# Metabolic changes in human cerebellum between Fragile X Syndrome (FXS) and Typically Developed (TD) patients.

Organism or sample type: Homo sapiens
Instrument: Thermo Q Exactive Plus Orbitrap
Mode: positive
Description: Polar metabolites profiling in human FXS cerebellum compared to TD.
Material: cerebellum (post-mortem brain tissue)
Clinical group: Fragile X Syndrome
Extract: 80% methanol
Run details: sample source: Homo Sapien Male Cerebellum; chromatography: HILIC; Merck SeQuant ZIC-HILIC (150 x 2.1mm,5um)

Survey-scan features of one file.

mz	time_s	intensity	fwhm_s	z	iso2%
74.097	767	7.1e6	9	-	-
122.081	767	2.1e6	16	-	-
90.092	767	4.9e5	20	-	-
322.077	767	3.3e5	12	1	-
171.149	775	3.7e6	675	-	-
130.159	775	7.4e5	39	-	-
74.097	776	7.7e6	20	-	-
95.061	776	3.3e5	36	-	-
89.080	776	2.8e5	80	-	-
175.119	780	7.2e6	19	1	-
136.022	780	2.5e5	70	-	-
119.086	780	1.7e5	249	1	-
197.101	782	2.4e5	19	-	-
88.076	783	5.1e6	9	-	-
122.081	783	2.1e6	9	-	-
111.092	786	3.8e5	39	-	-
88.076	792	5.3e6	29	-	-
113.108	794	1.8e6	12	-	-
74.097	795	7.4e6	25	-	-
122.081	799	2.1e6	15	-	-
90.092	804	4.9e5	38	-	-
74.097	805	7.2e6	13	-	-
113.108	805	1.8e6	26	-	-
74.097	812	6.7e6	7	-	-
111.092	812	3.6e5	7	-	-
74.097	815	7.7e6	20	-	-
123.056	815	3.4e5	252	-	-
95.061	817	3.2e5	80	-	-
74.097	818	7.3e6	4	-	-
111.092	821	3.9e5	6	-	-
133.076	821	2.9e5	28	-	-
123.055	823	3.4e5	10	-	-
123.041	823	3.1e5	20	1	-
90.092	827	4.6e5	9	-	-
130.159	831	6.8e5	35	-	-
113.108	833	1.7e6	19	-	-
123.040	834	3.3e5	17	-	-
74.097	836	6.7e6	6	-	-
119.086	836	1.9e5	49	-	-
122.081	841	2.2e6	42	-	-
74.097	843	7.5e6	4	1	-
88.076	844	5.4e6	6	-	-
111.092	844	4.2e5	23	-	-
74.097	846	7.5e6	15	1	-
122.081	847	2.0e6	22	-	-
90.092	847	4.9e5	19	-	-
88.076	849	5.3e6	20	-	-
123.055	853	3.5e5	28	-	-
74.097	855	7.0e6	7	-	-
133.076	855	3.0e5	54	-	-
111.092	857	3.9e5	6	-	-
74.097	860	7.4e6	13	-	-
104.071	862	2.6e5	61	-	-
111.092	865	3.6e5	7	-	-
123.041	865	3.3e5	17	-	-
95.061	865	2.6e5	6	-	-
123.055	866	3.6e5	15	-	-
90.092	868	4.6e5	15	-	-
130.159	873	6.8e5	20	-	-
90.092	873	4.9e5	29	-	-
123.055	873	3.3e5	7	-	-
95.061	875	3.1e5	20	-	-
122.081	876	1.8e6	9	-	-
118.087	878	4.0e5	48	-	-
74.097	882	7.5e6	7	-	-
123.041	882	3.3e5	26	-	-
130.159	887	6.6e5	9	-	-
74.097	888	7.4e6	23	-	-
88.076	888	5.2e6	9	-	-
123.055	892	3.5e5	39	-	-
133.076	894	3.3e5	19	-	-
74.097	895	6.7e6	6	-	-
88.076	895	5.1e6	6	-	-
122.081	897	1.9e6	19	-	-
130.159	901	6.7e5	15	-	-
74.097	904	7.5e6	6	-	-
111.092	904	4.3e5	29	-	-
123.041	908	3.2e5	49	-	-
136.022	910	2.6e5	179	-	-
133.076	916	3.0e5	9	-	-
74.097	918	7.5e6	22	1	-
113.108	921	1.7e6	9	-	-
123.055	921	3.8e5	10	-	-
122.081	926	1.9e6	12	-	-
88.076	927	5.3e6	7	-	-
133.076	930	3.2e5	17	-	-
104.071	930	2.7e5	28	-	-
88.076	933	5.6e6	10	-	-
122.081	933	2.0e6	6	-	-
123.055	933	3.7e5	10	-	-
74.097	937	7.3e6	16	1	-
111.092	939	4.2e5	6	-	-
130.159	940	6.8e5	17	-	-
90.092	940	5.2e5	51	-	-
122.081	945	2.0e6	10	-	-
123.055	945	3.9e5	15	-	-
111.092	950	4.0e5	13	-	-
90.092	952	5.1e5	7	-	-
133.076	953	3.1e5	22	-	-
144.928	955	1.7e5	291	-	-
74.097	956	7.5e6	20	1	-
113.108	956	1.7e6	35	-	-
130.159	956	6.6e5	17	-	-
111.092	956	4.4e5	16	-	-
123.055	959	3.9e5	10	-	-
122.081	962	2.0e6	7	-	-
90.092	962	5.0e5	10	-	-
74.097	968	7.4e6	7	-	-
133.076	968	2.9e5	15	-	-
122.081	972	1.9e6	13	-	-
111.092	977	4.1e5	19	-	-
128.954	979	1.3e6	16	-	-
88.076	981	5.3e6	7	-	-
133.076	981	3.0e5	12	-	-
133.076	985	3.2e5	6	-	-
